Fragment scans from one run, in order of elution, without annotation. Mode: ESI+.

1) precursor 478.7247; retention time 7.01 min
Ion m/z    Relative
---------------------
60.0441    215
60.0802    162
62.9284    329
64.9265    140
67.0536    379
69.0696    291
70.0645    199
71.0488    216
71.0849    461
73.0277    180
77.0380    218
79.0536    212
81.0689    291
83.0847    260
85.1003    212
87.0434    240
88.0747    119
89.0590    999
91.0533    233
93.0692    171
95.0847    274
97.1005    150
107.0850   130
109.1007   183
133.0863   194
197.0792   176
283.2616   353
311.2937   152

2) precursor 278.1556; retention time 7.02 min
Ion m/z    Relative
---------------------
60.0444    239
62.9285    254
64.9270    134
67.0540    325
69.0697    339
70.0650    201
71.0488    264
71.0852    486
73.0279    180
73.0651    109
77.0378    215
79.0538    178
81.0692    307
83.0844    223
85.1006    258
87.0439    178
88.0748    128
89.0595    999
91.0534    175
93.0685    149
95.0850    315
97.1007    133
105.0684   103
107.0844   134
109.1006   245
121.1004   124
133.0852   215
197.0800   147

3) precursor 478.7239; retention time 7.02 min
Ion m/z    Relative
---------------------
60.0448    235
60.0804    116
62.9284    267
64.9264    146
67.0535    299
69.0697    311
70.0648    290
71.0482    264
71.0852    536
73.0275    128
77.0381    174
79.0536    140
81.0696    288
83.0848    251
85.1001    189
87.0439    235
89.0591    999
91.0538    214
93.0692    137
95.0851    359
97.1007    156
107.0841   130
109.1000   188
121.0998   157
133.0856   189
197.0790   164
283.2622   336
311.2927   199

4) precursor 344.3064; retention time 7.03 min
Ion m/z    Relative
---------------------
60.0387    163
62.9223    285
67.0471    365
69.0624    349
70.0575    194
71.0418    254
71.0780    505
73.0207    149
77.0306    212
79.0459    157
81.0612    309
83.0771    240
85.0925    247
87.0356    200
88.0662    140
89.0505    999
91.0447    144
93.0600    165
95.0754    321
97.0915    111
105.0591   110
109.0894   191
121.0880   146
123.0673   113
133.0726   226
197.0603   187
283.2337   375
311.2617   224

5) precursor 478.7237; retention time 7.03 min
Ion m/z    Relative
---------------------
60.0448    176
60.0808    147
62.9283    297
64.9264    135
67.0537    349
69.0691    321
70.0649    219
71.0489    266
71.0850    427
73.0280    176
77.0379    242
79.0536    153
81.0691    300
83.0847    193
85.1005    204
87.0430    164
89.0592    999
91.0538    245
95.0846    317
97.0998    153
105.0688   138
109.1005   213
123.0804   122
133.0853   169
197.0795   162
283.2624   341
311.2921   205
439.2014   146

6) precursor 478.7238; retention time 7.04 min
Ion m/z    Relative
---------------------
60.0446    158
60.0803    132
62.9282    260
64.9268    109
67.0535    322
69.0693    369
70.0651    209
71.0483    244
71.0849    442
73.0278    138
73.0641    126
77.0379    214
79.0538    189
81.0690    300
83.0851    232
85.1007    206
87.0429    210
89.0591    999
91.0538    199
93.0690    147
95.0848    321
97.0998    111
109.1000   267
121.1003   107
133.0854   212
197.0800   173
283.2613   353
311.2924   192

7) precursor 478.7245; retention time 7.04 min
Ion m/z    Relative
---------------------
60.0441    192
60.0802    128
62.9286    292
64.9267    141
67.0536    328
69.0693    380
70.0649    241
71.0483    346
71.0849    539
73.0276    211
73.0640    155
77.0376    198
79.0531    193
81.0695    330
83.0849    343
85.1001    168
87.0432    258
88.0749    131
89.0591    999
91.0535    176
93.0689    158
95.0845    350
109.1005   265
133.0855   221
197.0793   159
283.2616   373
311.2925   182
439.2006   126

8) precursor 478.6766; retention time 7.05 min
Ion m/z    Relative
---------------------
60.0384    190
60.0743    134
62.9223    331
64.9198    170
67.0471    358
69.0626    362
70.0578    207
71.0414    258
71.0779    502
73.0203    137
77.0302    228
79.0458    174
81.0605    286
83.0768    239
85.0922    210
87.0348    189
89.0504    999
91.0448    224
93.0602    167
95.0754    359
97.0908    141
107.0738   131
109.0896   241
121.0875   146
133.0727   200
197.0605   174
283.2341   354
311.2621   256

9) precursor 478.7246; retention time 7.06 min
Ion m/z    Relative
---------------------
60.0441    238
62.9285    310
64.9267    161
67.0538    299
69.0695    387
70.0653    202
71.0486    358
71.0852    442
73.0275    229
73.0639    109
77.0379    187
79.0536    170
81.0692    332
83.0847    197
85.1012    189
87.0436    239
89.0591    999
91.0532    237
93.0692    171
95.0846    312
97.0994    122
105.0686   111
109.1004   210
121.1000   110
133.0860   246
197.0798   180
283.2622   298
311.2923   179

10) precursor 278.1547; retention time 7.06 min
Ion m/z    Relative
---------------------
60.0440    220
60.0803    172
62.9285    317
64.9267    145
67.0535    326
69.0692    345
70.0651    263
71.0487    318
71.0849    445
73.0282    191
77.0381    265
79.0537    141
81.0692    332
83.0848    228
85.1004    190
87.0433    231
88.0750    143
89.0592    999
91.0532    280
93.0689    166
95.0849    335
97.0639    109
97.0998    165
107.0844   191
109.1001   307
133.0861   239
184.0714   101
197.0801   189

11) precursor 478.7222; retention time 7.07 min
Ion m/z    Relative
---------------------
60.0440    166
60.0804    123
62.9284    276
67.0538    312
69.0693    313
70.0652    249
71.0485    221
71.0850    455
73.0280    182
73.0646    119
77.0381    180
79.0537    164
81.0693    346
83.0849    225
85.1011    190
87.0434    241
88.0747    122
89.0591    999
91.0537    264
93.0689    139
95.0851    283
97.1006    171
109.1007   185
121.0995   151
133.0857   174
197.0809   179
283.2617   298
311.2929   195

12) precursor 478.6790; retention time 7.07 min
Ion m/z    Relative
---------------------
60.0379    244
60.0745    133
62.9223    308
64.9207    150
67.0472    466
69.0625    363
70.0582    263
71.0416    272
71.0780    523
73.0209    161
77.0308    225
79.0460    224
81.0614    420
83.0766    290
85.0925    237
87.0349    247
88.0664    132
89.0503    999
91.0452    290
93.0604    181
95.0753    347
97.0910    207
107.0742   130
109.0898   224
133.0730   216
197.0604   259
283.2346   407
311.2632   197

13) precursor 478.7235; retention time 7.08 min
Ion m/z    Relative
---------------------
60.0444    215
60.0806    152
62.9286    283
64.9265    136
67.0535    336
69.0695    294
70.0646    227
71.0491    290
71.0852    504
73.0276    174
77.0380    189
79.0535    190
81.0689    323
83.0852    245
85.1004    202
87.0437    260
88.0754    118
89.0594    999
91.0536    261
93.0690    158
95.0846    321
107.0844   136
109.1000   174
133.0853   167
197.0790   199
283.2627   337
311.2928   178
439.2025   133

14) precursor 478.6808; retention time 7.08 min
Ion m/z    Relative
---------------------
60.0381    247
62.9227    307
64.9201    148
67.0473    393
69.0633    368
70.0593    155
71.0418    302
71.0783    421
73.0210    178
77.0310    210
79.0459    172
81.0618    358
83.0769    222
85.0929    196
87.0354    255
89.0508    999
91.0446    282
93.0602    125
95.0759    338
97.0920    134
107.0744   147
109.0898   288
123.0693   112
133.0734   260
197.0614   189
283.2351   341
311.2644   173
439.1597   115

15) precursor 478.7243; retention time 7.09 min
Ion m/z    Relative
---------------------
60.0440    196
62.9285    277
64.9266    130
67.0537    359
69.0691    298
70.0649    169
71.0488    294
71.0850    411
73.0275    137
77.0377    180
79.0539    181
81.0690    303
83.0845    289
85.1007    187
87.0434    219
89.0591    999
91.0537    297
93.0681    123
95.0850    316
97.1005    133
107.0846   140
109.0998   249
121.0996   112
123.0794   114
133.0858   201
197.0799   191
283.2614   299
311.2926   190

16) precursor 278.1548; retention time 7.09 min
Ion m/z    Relative
---------------------
60.0441    295
60.0808    148
62.9283    321
64.9266    155
67.0536    344
69.0691    389
70.0649    236
71.0486    299
71.0850    500
73.0279    125
77.0379    246
79.0539    164
81.0689    370
83.0848    299
85.1010    192
87.0434    218
89.0592    999
91.0536    269
93.0690    183
95.0845    322
97.1006    141
101.0587   121
107.0843   137
109.1005   207
121.0999   124
133.0859   239
184.0716   122
197.0795   225

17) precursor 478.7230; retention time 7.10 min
Ion m/z    Relative
---------------------
60.0438    223
60.0802    142
62.9282    300
67.0535    368
69.0691    386
70.0650    248
71.0488    255
71.0851    440
73.0278    198
77.0382    178
79.0537    182
81.0694    429
83.0845    245
85.1002    219
87.0435    262
88.0745    155
89.0591    999
91.0533    261
93.0684    155
95.0844    388
97.1003    144
109.1003   217
123.0801   146
133.0867   180
197.0804   148
283.2616   330
311.2929   196
439.2004   139

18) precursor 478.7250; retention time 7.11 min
Ion m/z    Relative
---------------------
60.0442    248
62.9284    295
64.9266    114
67.0538    294
69.0694    312
70.0648    203
71.0482    292
71.0848    383
73.0277    129
77.0375    207
79.0537    193
81.0692    283
83.0849    288
85.1002    165
87.0431    168
88.0749    128
89.0592    999
91.0534    229
93.0694    157
95.0847    351
97.1005    143
105.0694   143
109.1004   212
133.0852   201
197.0789   162
283.2623   295
311.2918   180
439.2014   149

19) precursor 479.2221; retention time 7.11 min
Ion m/z    Relative
---------------------
60.0441    203
60.0803    164
62.9285    335
64.9262    129
67.0538    367
69.0695    363
70.0642    197
71.0487    236
71.0852    470
73.0275    164
77.0381    189
79.0535    164
81.0692    324
83.0848    264
85.1001    221
87.0437    287
88.0747    155
89.0590    999
91.0536    226
93.0691    151
95.0847    344
97.1006    148
109.1001   225
133.0851   192
184.0719   107
197.0807   153
283.2618   331
311.2930   195

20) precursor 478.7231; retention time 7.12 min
Ion m/z    Relative
---------------------
60.0439    261
60.0800    142
62.9284    333
67.0539    358
69.0693    418
70.0655    183
71.0488    284
71.0850    390
73.0273    208
77.0380    254
79.0535    182
81.0690    419
83.0851    257
85.1005    186
87.0433    223
88.0746    144
89.0592    999
91.0539    187
93.0685    191
95.0849    257
97.1008    151
105.0691   146
109.1003   199
133.0844   281
197.0794   185
283.2621   365
311.2923   264
439.2003   163

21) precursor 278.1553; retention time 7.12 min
Ion m/z    Relative
---------------------
60.0441    306
60.0801    138
62.9283    326
64.9265    136
67.0537    381
69.0691    346
70.0650    205
71.0482    216
71.0851    450
73.0276    187
77.0380    245
79.0534    182
81.0689    354
83.0851    255
85.1007    227
87.0437    268
88.0748    178
89.0591    999
91.0532    181
93.0695    116
95.0848    321
97.1000    170
107.0842   119
109.1008   226
121.1000   119
123.0791   174
133.0862   222
197.0790   147

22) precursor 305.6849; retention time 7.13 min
Ion m/z    Relative
---------------------
60.0440    320
62.9284    350
64.9262    149
65.0382    117
67.0537    396
69.0688    409
70.0650    255
71.0486    277
71.0851    589
73.0278    197
77.0377    211
79.0531    176
81.0694    389
83.0850    311
85.1002    299
87.0432    311
88.0750    117
89.0592    999
91.0535    227
93.0691    214
95.0847    443
97.1003    214
105.0687   118
107.0840   157
109.1001   287
121.0998   139
133.0846   216
283.2618   385

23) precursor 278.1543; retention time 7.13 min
Ion m/z    Relative
---------------------
60.0440    205
60.0800    104
62.9279    289
64.9267    132
67.0534    334
69.0696    413
70.0649    252
71.0487    229
71.0850    423
73.0281    214
77.0383    221
79.0531    188
81.0693    341
83.0845    270
85.1006    210
87.0432    212
88.0747    119
89.0590    999
91.0539    200
93.0685    180
95.0846    341
97.1011    144
101.0601   104
105.0696   104
107.0846   112
109.1002   223
121.1004   110
133.0853   194

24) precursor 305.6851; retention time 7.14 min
Ion m/z    Relative
---------------------
60.0445    185
60.0804    195
62.9285    272
64.9262    131
67.0540    370
69.0693    353
70.0651    209
71.0489    212
71.0848    413
73.0276    201
77.0380    190
79.0534    158
81.0690    255
83.0844    223
85.1005    197
87.0434    244
89.0593    999
91.0535    188
93.0694    132
95.0844    382
97.0997    165
105.0692   120
107.0842   176
109.1004   221
121.0996   122
123.0801   116
133.0860   227
283.2619   356

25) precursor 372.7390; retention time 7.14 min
Ion m/z    Relative
---------------------
60.0441    207
60.0807    138
62.9285    367
64.9261    141
67.0536    280
69.0698    352
70.0653    142
71.0490    195
71.0849    453
73.0278    207
77.0382    232
79.0541    224
81.0690    316
83.0848    223
85.1005    187
87.0430    173
88.0753    121
89.0591    999
91.0533    218
93.0696    142
95.0849    364
97.0998    136
105.0686   135
107.0846   150
109.1001   220
133.0848   219
283.2623   363
311.2925   229

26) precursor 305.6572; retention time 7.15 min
Ion m/z    Relative
---------------------
60.0389    209
60.0754    131
62.9230    305
64.9214    156
67.0480    410
69.0636    306
70.0591    165
71.0426    226
71.0786    423
73.0216    138
77.0319    177
79.0469    160
81.0621    322
83.0780    215
85.0933    153
87.0360    242
88.0677    126
89.0515    999
91.0459    179
93.0610    169
95.0767    349
97.0915    109
105.0595   100
107.0762   144
109.0911   224
121.0898   111
133.0743   190
283.2378   303

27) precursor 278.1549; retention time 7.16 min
Ion m/z    Relative
---------------------
60.0449    153
60.0801    113
62.9286    310
64.9268    124
67.0535    352
69.0692    358
70.0646    219
71.0484    156
71.0849    456
73.0280    155
77.0381    210
79.0541    181
81.0691    352
83.0846    227
85.0643    87
85.1002    183
87.0433    182
88.0749    121
89.0592    999
91.0535    185
93.0690    117
95.0848    292
97.0645    98
97.1001    117
107.0842   106
109.1001   190
123.0799   119
133.0857   179

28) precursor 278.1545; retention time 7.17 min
Ion m/z    Relative
---------------------
60.0436    209
60.0797    137
62.9284    360
64.9265    138
65.0381    124
67.0537    432
69.0693    494
70.0647    198
71.0487    229
71.0849    522
73.0278    234
77.0377    280
79.0538    175
81.0689    363
83.0850    228
85.1006    246
87.0437    256
89.0589    999
91.0539    242
93.0690    202
95.0848    440
97.1003    154
107.0842   221
109.1000   276
121.0991   119
123.0796   134
133.0850   189
133.0968   124

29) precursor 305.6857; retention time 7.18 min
Ion m/z    Relative
---------------------
60.0443    142
60.0803    125
62.9283    273
64.9262    134
67.0535    351
69.0693    405
70.0651    207
71.0485    205
71.0852    454
73.0278    153
77.0382    181
79.0535    164
81.0694    363
83.0849    239
85.1004    192
87.0440    184
88.0746    116
89.0593    999
91.0539    193
93.0688    149
95.0843    372
97.0637    108
97.0999    131
109.1006   271
121.1000   146
123.0799   122
133.0863   199
283.2614   275

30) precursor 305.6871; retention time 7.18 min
Ion m/z    Relative
---------------------
60.0442    220
62.9285    312
67.0539    317
69.0691    306
70.0645    240
71.0482    223
71.0849    486
73.0276    205
77.0375    176
79.0534    234
81.0691    417
83.0848    285
85.1006    235
87.0436    187
88.0752    134
89.0591    999
91.0536    235
93.0688    185
95.0844    393
97.1008    173
105.0690   133
107.0848   148
109.1000   266
121.1000   134
123.0799   165
133.0856   218
135.1155   137
283.2618   362

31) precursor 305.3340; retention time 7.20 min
Ion m/z    Relative
---------------------
60.0440    189
62.9285    332
67.0537    410
69.0694    403
70.0648    153
71.0485    232
71.0850    491
73.0278    203
73.0640    153
77.0384    271
79.0535    188
81.0693    454
83.0853    261
85.1001    197
87.0436    253
88.0751    127
89.0589    999
91.0537    214
93.0690    201
95.0847    371
97.1006    221
107.0846   168
109.1003   262
121.1002   124
123.0800   131
133.0863   226
184.0719   127
283.2623   280

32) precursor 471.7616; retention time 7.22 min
Ion m/z    Relative
---------------------
62.9284    276
67.0534    422
69.0696    367
70.0649    203
71.0488    232
71.0853    530
73.0278    209
73.0644    153
77.0378    197
79.0539    166
81.0692    401
83.0847    284
85.1003    266
87.0434    254
89.0592    999
91.0535    264
93.0689    187
95.0845    394
97.0638    129
97.1005    124
107.0846   150
109.0997   238
123.0799   140
133.0845   221
283.2616   295
309.2770   152
311.2932   188
439.2004   161

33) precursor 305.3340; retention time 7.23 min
Ion m/z    Relative
---------------------
60.0802    153
62.9284    374
64.9268    180
67.0535    507
69.0692    461
70.0651    246
71.0490    252
71.0853    594
73.0277    241
73.0642    137
77.0380    275
79.0540    296
81.0693    470
83.0851    257
85.1008    260
87.0437    301
88.0749    136
89.0591    999
91.0537    228
93.0692    183
95.0847    394
97.1012    178
105.0693   171
107.0849   215
109.1004   246
121.1000   125
133.0870   248
283.2617   306

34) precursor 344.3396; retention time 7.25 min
Ion m/z    Relative
---------------------
62.9283    312
64.9262    188
67.0535    419
69.0696    505
70.0646    243
71.0488    230
71.0849    462
73.0273    218
77.0381    200
79.0533    230
81.0693    369
83.0848    248
85.1008    208
87.0434    295
88.0748    180
89.0590    999
91.0533    225
93.0694    226
95.0848    417
97.0648    139
97.1005    173
109.1003   246
119.0843   244
121.1001   145
133.0877   207
283.2616   367
309.2772   250
311.2931   313

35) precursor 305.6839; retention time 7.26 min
Ion m/z    Relative
---------------------
60.0803    142
62.9286    298
64.9262    148
67.0540    361
69.0695    443
70.0650    218
71.0488    236
71.0849    551
73.0278    202
77.0376    198
79.0534    202
81.0690    375
83.0851    313
85.1003    248
87.0436    243
89.0590    999
91.0537    237
93.0683    205
95.0850    339
97.0642    129
97.1003    166
105.0697   134
109.1003   260
119.0845   260
121.1001   123
123.0802   148
133.0854   252
283.2618   288

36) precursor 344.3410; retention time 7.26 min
Ion m/z    Relative
---------------------
60.0440    126
60.0802    133
62.9282    318
64.9269    148
67.0537    433
69.0694    347
70.0649    278
71.0488    172
71.0850    410
73.0276    258
77.0378    222
79.0536    205
81.0693    363
83.0846    270
85.1005    228
87.0431    211
88.0749    149
89.0589    999
91.0535    194
93.0693    189
95.0844    330
97.1007    152
109.1003   214
119.0845   266
133.0854   219
283.2617   300
309.2768   216
311.2930   188

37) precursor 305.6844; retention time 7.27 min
Ion m/z    Relative
---------------------
60.0442    106
62.9285    253
64.9268    148
67.0532    330
69.0694    294
70.0648    141
71.0486    180
71.0848    436
73.0280    153
73.0643    106
77.0383    219
79.0537    105
81.0695    320
83.0847    259
85.1005    216
87.0434    146
88.0750    143
89.0593    999
91.0538    175
93.0691    163
95.0850    314
97.1012    150
107.0844   128
109.1005   249
119.0843   203
133.0856   204
184.0722   117
283.2621   294

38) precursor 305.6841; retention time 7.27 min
Ion m/z    Relative
---------------------
60.0441    137
62.9284    370
64.9267    155
67.0538    336
69.0696    382
70.0645    246
71.0484    193
71.0848    440
73.0283    222
77.0381    246
79.0532    153
81.0694    370
83.0849    248
85.1002    245
87.0435    226
88.0753    133
89.0592    999
91.0537    164
93.0693    196
95.0848    348
97.1001    120
101.0591   124
107.0845   122
109.0998   231
119.0841   286
121.1002   163
133.0852   231
283.2623   304

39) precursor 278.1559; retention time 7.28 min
Ion m/z    Relative
---------------------
60.0802    138
62.9284    348
64.9268    119
67.0539    370
69.0692    416
70.0644    197
71.0483    222
71.0852    496
73.0278    207
77.0382    199
79.0535    167
81.0691    380
83.0847    293
85.1003    202
87.0436    164
88.0751    116
89.0590    999
91.0531    220
93.0688    189
95.0848    304
97.0999    138
105.0692   129
107.0843   162
109.1001   218
119.0847   357
121.0991   122
123.0795   136
133.0862   220

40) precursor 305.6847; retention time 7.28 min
Ion m/z    Relative
---------------------
60.0440    106
60.0799    106
62.9284    388
64.9266    152
67.0532    281
69.0695    305
70.0651    160
71.0485    209
71.0850    449
73.0278    192
73.0460    109
77.0381    146
79.0534    166
81.0693    347
83.0848    295
85.1001    180
87.0434    227
89.0592    999
91.0537    188
93.0697    105
95.0848    290
105.0689   112
107.0843   142
109.0999   208
119.0842   391
123.0795   142
133.0856   208
283.2614   282

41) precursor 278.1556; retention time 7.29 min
Ion m/z    Relative
---------------------
60.0440    159
60.0803    133
62.9283    289
64.9268    133
67.0536    323
69.0693    318
70.0646    199
71.0482    204
71.0847    456
73.0275    177
73.0460    163
77.0381    178
79.0532    181
81.0691    306
83.0847    259
85.1011    260
87.0432    164
88.0748    125
89.0589    999
91.0531    240
93.0695    167
95.0849    306
97.1001    154
109.1004   172
119.0846   497
121.0999   129
123.0791   113
133.0868   204

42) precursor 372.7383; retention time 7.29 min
Ion m/z    Relative
---------------------
62.9284    415
64.9266    168
67.0536    401
69.0694    440
70.0647    218
71.0484    201
71.0850    534
73.0277    224
73.0461    346
77.0379    293
79.0535    222
81.0692    367
83.0851    261
85.1007    274
87.0435    217
89.0591    999
91.0534    268
93.0687    167
95.0848    350
97.1001    166
105.0687   171
107.0844   163
109.1002   234
119.0844   595
133.0854   283
283.2628   331
309.2768   243
311.2933   197

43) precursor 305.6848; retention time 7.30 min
Ion m/z    Relative
---------------------
60.0440    160
62.9283    308
64.9265    155
67.0536    425
69.0693    461
70.0648    262
71.0487    204
71.0852    595
73.0277    238
73.0457    415
77.0377    223
79.0534    164
81.0691    373
83.0849    246
85.0999    262
87.0434    274
89.0591    999
91.0534    239
93.0692    184
95.0846    322
97.0646    137
97.1001    139
107.0841   179
109.1003   194
119.0843   722
123.0799   136
133.0846   215
283.2619   311

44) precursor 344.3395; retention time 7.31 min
Ion m/z    Relative
---------------------
62.9284    312
64.9265    152
67.0537    315
69.0694    323
70.0641    203
71.0483    239
71.0852    549
73.0277    213
73.0460    368
77.0379    225
81.0690    384
83.0847    224
85.1005    232
87.0431    169
89.0592    999
91.0534    268
93.0690    158
95.0845    322
97.1001    145
105.0690   140
107.0841   146
109.1002   216
119.0841   749
121.0999   146
133.0857   212
283.2619   252
309.2773   249
311.2921   199

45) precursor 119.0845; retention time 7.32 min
Ion m/z    Relative
---------------------
51.0214    881
62.9289    999

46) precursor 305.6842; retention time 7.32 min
Ion m/z    Relative
---------------------
62.9287    314
67.0534    330
69.0694    366
70.0652    186
71.0490    195
71.0849    502
73.0277    160
73.0461    319
77.0379    197
79.0537    204
81.0689    369
83.0849    273
85.1003    202
87.0433    233
88.0753    145
89.0595    939
91.0538    201
93.0693    181
95.0848    351
97.0998    177
101.0596   126
107.0845   181
109.1004   199
119.0845   999
123.0799   130
133.0859   207
207.0310   126
283.2616   259

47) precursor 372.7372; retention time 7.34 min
Ion m/z    Relative
---------------------
60.0805    146
62.9284    236
67.0535    352
69.0694    285
70.0647    175
71.0488    169
71.0850    407
73.0278    127
73.0461    159
77.0377    161
79.0532    125
81.0695    303
83.0846    209
85.1003    173
87.0432    147
88.0747    126
89.0592    649
91.0536    168
93.0690    115
95.0848    232
107.0846   132
109.0997   181
119.0845   999
121.0997   149
133.0859   125
283.2610   172
309.2776   150
311.2929   124

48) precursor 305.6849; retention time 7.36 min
Ion m/z    Relative
---------------------
60.0806    160
62.9285    147
64.9265    70
65.0377    66
67.0534    205
69.0691    242
70.0654    115
71.0482    81
71.0850    292
73.0279    149
73.0466    94
77.0383    112
79.0536    116
81.0692    173
83.0849    138
85.1006    125
87.0434    131
89.0590    479
91.0531    124
93.0692    85
95.0846    213
97.1000    82
107.0845   104
109.1001   150
119.0846   999
120.0874   77
133.0857   102
283.2620   129

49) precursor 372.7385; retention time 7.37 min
Ion m/z    Relative
---------------------
60.0803    170
62.9283    166
67.0537    179
69.0693    174
70.0649    132
71.0484    97
71.0853    248
73.0281    116
77.0379    81
79.0534    96
81.0693    163
83.0845    138
85.1005    103
87.0435    120
89.0593    454
91.0541    129
93.0694    65
95.0849    159
97.0999    68
107.0835   59
109.1004   100
111.0432   59
119.0848   999
120.0882   118
133.0847   86
283.2616   139
309.2776   91
311.2924   81

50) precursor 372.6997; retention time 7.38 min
Ion m/z    Relative
---------------------
60.0745    156
62.9224    158
67.0469    142
69.0266    71
69.0623    164
70.0578    102
71.0412    100
71.0782    249
73.0209    112
77.0306    96
79.0456    69
81.0614    166
83.0767    134
85.0923    134
87.0349    95
89.0504    453
91.0447    86
93.0600    96
95.0756    162
97.0911    75
107.0736   84
109.0895   100
119.0731   999
120.0764   114
133.0712   85
135.0655   65
283.2346   124
309.2459   76

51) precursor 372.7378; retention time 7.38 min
Ion m/z    Relative
---------------------
60.0804    173
62.9284    143
67.0536    180
69.0695    199
70.0646    82
71.0490    135
71.0852    272
73.0277    99
77.0382    102
79.0536    82
81.0694    167
83.0486    70
83.0848    114
85.1004    123
87.0434    107
88.0754    76
89.0590    417
91.0542    106
95.0844    174
97.1009    85
107.0844   77
109.0991   114
119.0846   999
120.0878   106
133.0857   116
283.2615   107
309.2780   82
311.2926   85

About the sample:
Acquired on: 6540 Q-TOF LC/MS
Preparation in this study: Purified toxin standards analysed by reverse-phase LC-MS/MS on an Agilent 6540 Q-TOF.
Run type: standard
Project: MetaboLights MTBLS599 - GNPS Marine toxins spectral database for dereplication purpose
Accession: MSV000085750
